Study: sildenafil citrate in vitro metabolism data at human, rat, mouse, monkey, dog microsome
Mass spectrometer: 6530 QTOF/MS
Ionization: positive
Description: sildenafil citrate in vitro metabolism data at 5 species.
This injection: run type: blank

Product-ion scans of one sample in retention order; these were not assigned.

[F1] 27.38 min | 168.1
131.0 = 100%
119.0 = 28%
137.8 = 18%
101.0 = 18%
103.3 = 13%
164.6 = 13%
150.8 = 11%
151.4 = 11%
165.7 = 11%
101.5 = 10%
153.1 = 10%
101.3 = 10%
117.8 = 10%
113.3 = 9%

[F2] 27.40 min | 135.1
120.1 = 100%
105.0 = 54%
102.0 = 38%
108.5 = 31%
108.0 = 20%
101.6 = 18%
132.8 = 16%
104.1 = 13%
113.7 = 12%

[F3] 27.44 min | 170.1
100.9 = 100%
113.0 = 60%
124.9 = 43%
128.1 = 37%
131.0 = 32%
107.3 = 14%
156.5 = 13%
101.3 = 12%
108.6 = 12%
149.6 = 12%
159.4 = 12%
121.7 = 11%
103.8 = 11%
135.8 = 11%

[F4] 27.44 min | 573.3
573.3 = 100%
343.1 = 25%
501.2 = 14%
344.1 = 9%
271.1 = 5%
341.5 = 5%
502.2 = 4%
325.1 = 3%
485.2 = 3%
380.8 = 2%
253.1 = 2%
386.8 = 2%
427.8 = 2%
573.4 = 2%
272.1 = 2%
289.1 = 2%
456.8 = 2%
393.3 = 2%
352.4 = 2%
573.6 = 2%
225.1 = 2%
573.6 = 1%
330.8 = 1%
273.1 = 1%
328.9 = 1%
145.1 = 1%
254.1 = 1%
346.9 = 1%
290.1 = 1%
248.0 = 1%
374.9 = 1%
358.8 = 1%
326.3 = 1%
423.9 = 1%
310.3 = 1%
198.9 = 1%

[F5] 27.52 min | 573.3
573.3 = 100%
343.1 = 26%
501.2 = 16%
344.1 = 5%
271.1 = 4%
299.9 = 2%
573.5 = 2%
502.2 = 2%
413.2 = 2%
341.8 = 2%
478.3 = 2%
253.1 = 1%
217.1 = 1%
330.9 = 1%
486.2 = 1%
345.2 = 1%
431.8 = 1%
161.0 = 1%
327.1 = 1%
446.7 = 1%
503.2 = 1%
140.9 = 1%
310.3 = 1%
416.8 = 1%
532.8 = 1%
553.2 = 1%
311.9 = 1%
365.8 = 1%
485.2 = 1%
183.0 = 1%
373.8 = 1%
298.2 = 1%
310.9 = 1%
188.9 = 1%
312.8 = 1%
408.8 = 1%

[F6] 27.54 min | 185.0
101.0 = 100%
102.0 = 22%
104.9 = 15%
102.9 = 8%
134.9 = 6%
123.0 = 6%
103.0 = 5%

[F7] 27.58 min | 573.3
573.3 = 100%
343.1 = 33%
501.2 = 13%
344.1 = 4%
271.1 = 3%
351.8 = 3%
253.1 = 2%
415.4 = 2%
503.2 = 2%
325.1 = 2%
363.4 = 2%
485.2 = 2%
486.2 = 2%
316.9 = 2%
320.3 = 2%
346.8 = 2%
346.2 = 2%
502.2 = 2%
383.8 = 2%
573.6 = 2%
398.8 = 1%
413.2 = 1%
175.0 = 1%
161.1 = 1%
541.7 = 1%
456.8 = 1%
436.3 = 1%
282.8 = 1%
376.8 = 1%
153.0 = 1%
573.5 = 1%
423.8 = 1%
225.1 = 1%
299.1 = 1%
218.0 = 1%
214.9 = 1%

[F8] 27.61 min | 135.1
106.1 = 100%
108.1 = 98%
120.1 = 46%
119.0 = 30%
106.3 = 10%
133.2 = 10%
121.2 = 9%
104.3 = 8%
132.0 = 8%
116.6 = 8%

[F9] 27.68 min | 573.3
573.3 = 100%
343.1 = 24%
501.2 = 14%
344.1 = 8%
271.1 = 6%
502.2 = 4%
365.8 = 2%
183.0 = 2%
485.2 = 2%
503.2 = 2%
289.1 = 2%
379.8 = 2%
455.8 = 1%
444.3 = 1%
254.1 = 1%
354.9 = 1%
439.9 = 1%
344.9 = 1%
253.1 = 1%
380.8 = 1%
336.9 = 1%
420.8 = 1%
100.0 = 1%
319.1 = 1%
421.8 = 1%
573.5 = 1%
573.2 = 1%
253.1 = 1%
413.2 = 1%
464.8 = 1%
457.2 = 1%
286.9 = 1%
195.1 = 1%
457.2 = 1%
482.8 = 1%
484.8 = 1%

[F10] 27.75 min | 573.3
573.3 = 100%
343.1 = 28%
501.2 = 14%
271.1 = 4%
485.2 = 4%
502.2 = 4%
344.1 = 4%
335.2 = 2%
170.0 = 2%
255.1 = 2%
270.9 = 2%
116.9 = 2%
475.8 = 1%
408.9 = 1%
434.8 = 1%
345.2 = 1%
573.5 = 1%
306.9 = 1%
422.0 = 1%
449.9 = 1%
393.3 = 1%
298.9 = 1%
457.3 = 1%
172.9 = 1%
325.1 = 1%
435.8 = 1%
335.3 = 1%
420.8 = 1%
220.9 = 1%
364.8 = 1%
109.0 = 1%
385.9 = 1%
341.0 = 1%
413.2 = 1%
491.7 = 1%
398.9 = 1%

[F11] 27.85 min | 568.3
100.0 = 100%
164.0 = 11%
101.1 = 11%
483.3 = 10%
369.3 = 9%
340.3 = 8%
367.8 = 7%
143.1 = 7%
426.4 = 7%
396.8 = 6%
385.3 = 6%
209.0 = 6%
274.8 = 6%
233.4 = 6%
403.3 = 6%
282.8 = 5%
420.8 = 5%
159.0 = 5%
213.9 = 5%
502.2 = 5%
246.9 = 5%
271.9 = 4%
185.0 = 4%
332.9 = 4%
372.8 = 4%
429.8 = 4%
379.8 = 4%
142.9 = 4%
403.1 = 4%
386.8 = 4%
254.9 = 4%
377.8 = 4%
302.8 = 4%
359.3 = 4%
402.3 = 4%
284.3 = 4%

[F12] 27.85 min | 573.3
573.3 = 100%
343.1 = 34%
501.2 = 20%
271.1 = 6%
344.1 = 5%
253.1 = 5%
502.2 = 3%
345.1 = 2%
325.1 = 2%
361.2 = 2%
487.7 = 2%
429.2 = 2%
486.2 = 2%
435.3 = 2%
573.6 = 1%
472.4 = 1%
172.9 = 1%
456.8 = 1%
339.4 = 1%
413.2 = 1%
349.3 = 1%
497.8 = 1%
263.4 = 1%
118.9 = 1%
101.1 = 1%
293.3 = 1%
276.9 = 1%
357.3 = 1%
147.9 = 1%
573.4 = 1%
271.4 = 1%

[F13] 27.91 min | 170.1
100.9 = 100%
156.1 = 83%
101.0 = 71%
103.0 = 65%
130.0 = 45%
133.0 = 40%
142.1 = 17%
127.7 = 16%
160.0 = 15%
116.4 = 14%
140.1 = 14%
106.3 = 13%
161.3 = 13%
156.2 = 12%
119.8 = 12%
148.3 = 12%

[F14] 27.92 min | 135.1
105.0 = 100%
124.8 = 47%
102.7 = 37%
103.3 = 35%
105.0 = 29%
102.3 = 22%
101.3 = 21%

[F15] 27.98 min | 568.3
100.0 = 100%
330.9 = 20%
534.8 = 19%
242.9 = 11%
348.9 = 11%
118.9 = 10%
335.3 = 10%
257.9 = 10%
392.8 = 10%
373.3 = 10%
156.0 = 9%
365.8 = 9%
309.9 = 8%
202.9 = 8%
377.9 = 8%
426.2 = 7%
267.1 = 7%
476.8 = 7%
412.9 = 7%
416.9 = 7%
143.1 = 7%
101.0 = 7%
130.1 = 6%
185.9 = 6%
408.8 = 6%
253.9 = 6%
444.3 = 6%
185.0 = 6%
288.8 = 6%
304.9 = 6%
377.8 = 6%
432.8 = 6%
384.3 = 6%
362.9 = 5%
117.1 = 5%
349.8 = 5%

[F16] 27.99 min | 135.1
105.0 = 100%
106.1 = 37%
102.0 = 19%
103.0 = 11%
104.6 = 5%
109.7 = 5%
121.5 = 4%
128.8 = 4%
107.2 = 4%

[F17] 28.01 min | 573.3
573.3 = 100%
343.1 = 25%
501.2 = 18%
344.1 = 8%
345.1 = 7%
502.2 = 6%
290.5 = 3%
253.1 = 3%
222.9 = 3%
325.1 = 2%
573.5 = 2%
485.2 = 2%
404.3 = 2%
443.8 = 2%
429.2 = 2%
141.0 = 2%
388.3 = 1%
233.9 = 1%
432.1 = 1%
297.4 = 1%
384.9 = 1%
380.9 = 1%
276.9 = 1%
423.4 = 1%
363.3 = 1%
290.9 = 1%
573.5 = 1%
183.0 = 1%
298.9 = 1%
313.3 = 1%
458.8 = 1%
272.1 = 1%
271.1 = 1%
130.2 = 1%
329.8 = 1%
450.9 = 1%

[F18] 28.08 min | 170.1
101.0 = 100%
133.0 = 78%
103.0 = 48%
118.9 = 39%
103.1 = 29%
130.0 = 22%
127.2 = 20%
111.5 = 16%
109.1 = 15%
151.0 = 14%
153.6 = 13%
164.5 = 13%
102.9 = 13%
128.2 = 12%

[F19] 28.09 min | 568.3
100.0 = 100%
185.0 = 11%
118.9 = 10%
200.9 = 9%
360.9 = 9%
483.6 = 9%
315.9 = 8%
320.9 = 7%
232.8 = 7%
538.2 = 7%
240.8 = 7%
500.8 = 7%
262.9 = 7%
464.8 = 7%
432.8 = 6%
340.8 = 6%
281.1 = 6%
393.7 = 6%
384.8 = 6%
349.9 = 6%
205.9 = 6%
128.0 = 6%
469.7 = 5%
335.8 = 5%
214.9 = 5%
111.0 = 5%
196.9 = 5%
391.8 = 5%
412.8 = 5%
132.9 = 5%
396.9 = 5%
198.9 = 5%
343.8 = 5%
445.7 = 5%
100.2 = 4%
100.2 = 4%

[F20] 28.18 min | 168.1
152.1 = 100%
105.0 = 57%
125.0 = 50%
101.9 = 32%
103.0 = 23%
100.0 = 19%
101.9 = 17%
101.0 = 13%
130.1 = 12%
152.2 = 11%
111.7 = 8%
138.0 = 7%
145.0 = 7%
120.6 = 7%
124.0 = 7%
120.2 = 7%
141.9 = 7%

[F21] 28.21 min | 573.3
573.3 = 100%
343.1 = 27%
501.2 = 15%
271.1 = 4%
182.1 = 3%
485.2 = 2%
344.2 = 2%
502.2 = 2%
325.1 = 2%
160.9 = 2%
118.9 = 2%
310.9 = 2%
184.0 = 2%
122.9 = 2%
289.1 = 1%
573.5 = 1%
486.2 = 1%
397.4 = 1%
573.4 = 1%
292.8 = 1%
295.2 = 1%
333.8 = 1%
344.2 = 1%
357.9 = 1%
345.2 = 1%
255.1 = 1%
156.0 = 1%
172.9 = 1%
376.8 = 1%
337.3 = 1%
376.3 = 1%
539.8 = 1%
494.8 = 1%
357.9 = 1%
386.1 = 1%
412.8 = 1%

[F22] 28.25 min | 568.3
100.0 = 100%
161.1 = 17%
350.5 = 15%
348.9 = 9%
362.9 = 9%
258.8 = 8%
545.7 = 8%
467.8 = 7%
118.9 = 6%
177.1 = 6%
350.8 = 6%
100.1 = 6%
100.6 = 6%
428.9 = 6%
101.1 = 5%
394.8 = 5%
251.9 = 5%
515.8 = 5%
374.9 = 5%
376.8 = 5%
386.8 = 5%
338.8 = 5%
318.9 = 5%
313.9 = 5%
492.7 = 5%
381.8 = 4%
436.8 = 4%
478.7 = 4%
407.9 = 4%
230.9 = 4%
406.8 = 4%
450.8 = 4%
401.3 = 4%
366.3 = 4%
101.0 = 4%
198.9 = 4%

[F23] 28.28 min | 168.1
105.0 = 100%
101.0 = 84%
110.0 = 52%
123.0 = 36%
121.9 = 36%
102.9 = 24%
111.3 = 22%
110.7 = 18%
129.6 = 17%
109.0 = 16%
161.5 = 12%
109.5 = 11%
106.1 = 9%
105.1 = 9%
119.7 = 9%

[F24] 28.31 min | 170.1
101.0 = 100%
107.0 = 40%
136.9 = 28%
103.1 = 28%
116.0 = 16%
153.4 = 13%
121.0 = 12%
137.6 = 11%
125.6 = 10%
101.4 = 10%
147.2 = 10%
131.5 = 10%
143.9 = 10%
131.1 = 10%
126.6 = 10%
116.7 = 9%
156.2 = 9%
109.0 = 9%

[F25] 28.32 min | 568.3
100.0 = 100%
380.0 = 13%
429.2 = 12%
392.3 = 11%
345.9 = 9%
198.1 = 8%
404.9 = 7%
256.9 = 7%
427.8 = 7%
266.8 = 6%
307.9 = 6%
180.1 = 6%
412.8 = 6%
338.3 = 6%
279.0 = 6%
202.9 = 6%
308.3 = 6%
423.8 = 6%
274.9 = 6%
466.8 = 5%
166.0 = 5%
366.3 = 5%
432.7 = 5%
306.8 = 5%
101.0 = 5%
198.9 = 5%
100.1 = 5%
329.8 = 5%
192.9 = 5%
322.8 = 5%
285.3 = 5%
145.0 = 4%
349.9 = 4%
344.9 = 4%
458.8 = 4%
216.8 = 4%

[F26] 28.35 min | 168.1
162.9 = 100%
100.9 = 35%
157.1 = 23%
127.1 = 19%
105.0 = 19%
105.4 = 14%
125.0 = 10%
144.7 = 8%
145.7 = 7%
163.1 = 7%
100.3 = 7%
143.6 = 6%
116.1 = 6%
138.8 = 5%

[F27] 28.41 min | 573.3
573.3 = 100%
343.1 = 32%
501.2 = 11%
344.1 = 5%
271.1 = 4%
502.2 = 3%
292.8 = 3%
343.1 = 3%
573.5 = 2%
485.2 = 2%
216.9 = 2%
403.8 = 2%
353.3 = 2%
198.9 = 2%
109.0 = 2%
325.1 = 2%
340.3 = 2%
253.1 = 2%
448.1 = 2%
438.8 = 2%
195.1 = 1%
436.9 = 1%
355.9 = 1%
373.9 = 1%
573.4 = 1%
347.8 = 1%
376.8 = 1%
529.2 = 1%
116.9 = 1%
352.8 = 1%
443.2 = 1%
400.8 = 1%
503.2 = 1%
368.8 = 1%
448.8 = 1%
343.4 = 1%

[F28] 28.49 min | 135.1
107.1 = 100%
101.0 = 52%
103.9 = 27%
120.1 = 26%
102.0 = 7%
112.2 = 7%
123.9 = 6%
121.4 = 6%

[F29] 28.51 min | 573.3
573.3 = 100%
343.1 = 34%
501.2 = 16%
271.1 = 7%
502.2 = 6%
344.1 = 4%
413.9 = 3%
325.1 = 2%
463.8 = 2%
457.2 = 2%
310.9 = 2%
478.8 = 2%
308.4 = 2%
307.8 = 2%
339.9 = 2%
324.4 = 2%
369.8 = 2%
331.8 = 2%
253.1 = 1%
393.3 = 1%
205.9 = 1%
354.8 = 1%
573.6 = 1%
573.4 = 1%
144.9 = 1%
412.3 = 1%
418.4 = 1%

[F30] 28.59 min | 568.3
100.0 = 100%
395.2 = 13%
101.0 = 13%
216.9 = 13%
355.4 = 9%
249.1 = 9%
120.1 = 8%
376.8 = 8%
334.7 = 8%
368.8 = 8%
311.9 = 7%
416.8 = 7%
408.8 = 7%
381.8 = 7%
273.9 = 7%
400.8 = 6%
346.9 = 6%
286.9 = 6%
369.8 = 6%
128.9 = 6%
103.1 = 6%
409.8 = 6%
444.9 = 6%
188.9 = 6%
272.9 = 6%
417.8 = 6%
430.8 = 6%
447.3 = 6%
270.9 = 6%
309.9 = 5%
165.0 = 5%
335.8 = 5%
143.1 = 5%
308.0 = 5%
258.9 = 5%
116.9 = 5%

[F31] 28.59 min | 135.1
101.0 = 100%
118.1 = 26%
123.5 = 9%
108.3 = 8%
104.9 = 8%
101.1 = 6%

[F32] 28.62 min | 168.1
127.1 = 100%
101.0 = 24%
102.0 = 19%
127.0 = 17%
129.9 = 9%
118.4 = 9%
128.7 = 8%
127.1 = 7%
158.9 = 7%
130.2 = 7%
102.0 = 7%
120.8 = 6%
161.6 = 6%

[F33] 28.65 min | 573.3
573.3 = 100%
343.1 = 33%
501.2 = 12%
502.2 = 5%
271.1 = 4%
396.8 = 3%
485.2 = 2%
344.1 = 2%
456.8 = 2%
388.9 = 2%
336.9 = 2%
573.4 = 2%
431.2 = 2%
416.9 = 2%
416.8 = 2%
438.7 = 2%
117.9 = 1%
546.7 = 1%
433.9 = 1%
271.9 = 1%
470.8 = 1%
156.0 = 1%
334.8 = 1%
242.2 = 1%
415.8 = 1%
404.8 = 1%
172.9 = 1%
488.8 = 1%
248.8 = 1%
409.4 = 1%

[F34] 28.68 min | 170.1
103.0 = 100%
129.0 = 100%
127.9 = 39%
143.9 = 23%
100.6 = 21%
169.9 = 19%
134.4 = 17%
166.6 = 16%
150.3 = 15%
107.0 = 14%
109.1 = 14%
112.9 = 14%
125.7 = 12%
135.7 = 12%
127.4 = 12%
117.5 = 12%
131.1 = 12%

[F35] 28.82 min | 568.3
100.0 = 100%
354.8 = 22%
116.9 = 17%
388.8 = 14%
101.0 = 13%
390.8 = 11%
362.8 = 9%
152.8 = 9%
425.3 = 9%
449.2 = 9%
270.8 = 9%
229.8 = 9%
354.8 = 8%
114.1 = 8%
425.3 = 8%
120.0 = 8%
117.1 = 7%
329.3 = 7%
372.8 = 7%
325.1 = 7%
196.0 = 7%
350.3 = 7%
429.8 = 7%
184.0 = 6%
249.5 = 6%
381.8 = 6%
489.3 = 6%
375.3 = 6%
183.0 = 6%
407.8 = 6%
358.9 = 6%
225.1 = 6%
100.6 = 5%
427.9 = 5%
527.8 = 5%
494.8 = 5%

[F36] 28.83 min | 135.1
122.1 = 100%
120.1 = 65%
105.0 = 59%
107.1 = 36%
100.9 = 35%
117.0 = 31%
108.1 = 21%
109.0 = 13%
122.1 = 11%
120.1 = 10%
115.3 = 7%
124.9 = 7%
122.1 = 7%
121.3 = 6%
133.5 = 6%

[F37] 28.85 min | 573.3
573.3 = 100%
343.1 = 26%
501.2 = 12%
344.1 = 5%
345.1 = 3%
367.2 = 3%
502.2 = 3%
271.1 = 3%
573.4 = 3%
343.9 = 3%
253.1 = 2%
358.8 = 2%
500.7 = 2%
152.1 = 2%
364.7 = 2%
285.9 = 2%
573.5 = 2%
307.9 = 2%
180.9 = 1%
416.7 = 1%
337.8 = 1%
411.8 = 1%
144.9 = 1%
312.3 = 1%
487.2 = 1%
485.2 = 1%
366.8 = 1%
289.8 = 1%
427.8 = 1%
336.9 = 1%
406.8 = 1%
423.8 = 1%
461.8 = 1%
565.8 = 1%
430.8 = 1%
535.8 = 1%

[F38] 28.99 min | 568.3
100.0 = 100%
101.1 = 20%
143.1 = 12%
388.9 = 9%
231.8 = 7%
335.7 = 7%
307.8 = 7%
228.9 = 7%
345.9 = 7%
133.0 = 6%
347.2 = 6%
125.0 = 6%
472.8 = 6%
277.3 = 6%
377.3 = 5%
421.8 = 5%
169.6 = 5%
420.7 = 5%
397.2 = 5%
408.8 = 5%
432.8 = 4%
499.0 = 4%
330.4 = 4%
268.9 = 4%
374.3 = 4%
334.8 = 4%
434.9 = 4%
338.8 = 4%
376.9 = 4%
513.7 = 4%
258.9 = 4%
286.9 = 3%
362.8 = 3%
409.8 = 3%
469.3 = 3%
416.3 = 3%

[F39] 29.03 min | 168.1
140.9 = 100%
123.0 = 64%
115.9 = 29%
144.0 = 24%
101.1 = 13%
161.6 = 12%
166.1 = 12%
111.1 = 12%
137.1 = 10%
112.9 = 10%
114.3 = 9%

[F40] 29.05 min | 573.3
573.3 = 100%
343.1 = 31%
501.2 = 18%
502.2 = 8%
344.1 = 6%
406.8 = 3%
271.1 = 3%
344.0 = 2%
349.0 = 2%
253.1 = 2%
413.2 = 2%
325.1 = 2%
445.7 = 2%
231.0 = 2%
143.0 = 2%
425.8 = 2%
485.2 = 2%
195.1 = 2%
273.9 = 2%
155.1 = 2%
573.4 = 2%
277.9 = 1%
200.9 = 1%
417.8 = 1%
422.9 = 1%
270.9 = 1%
334.9 = 1%
341.8 = 1%
433.7 = 1%
573.6 = 1%
274.9 = 1%
352.3 = 1%
573.6 = 1%
289.8 = 1%
457.2 = 1%
250.9 = 1%
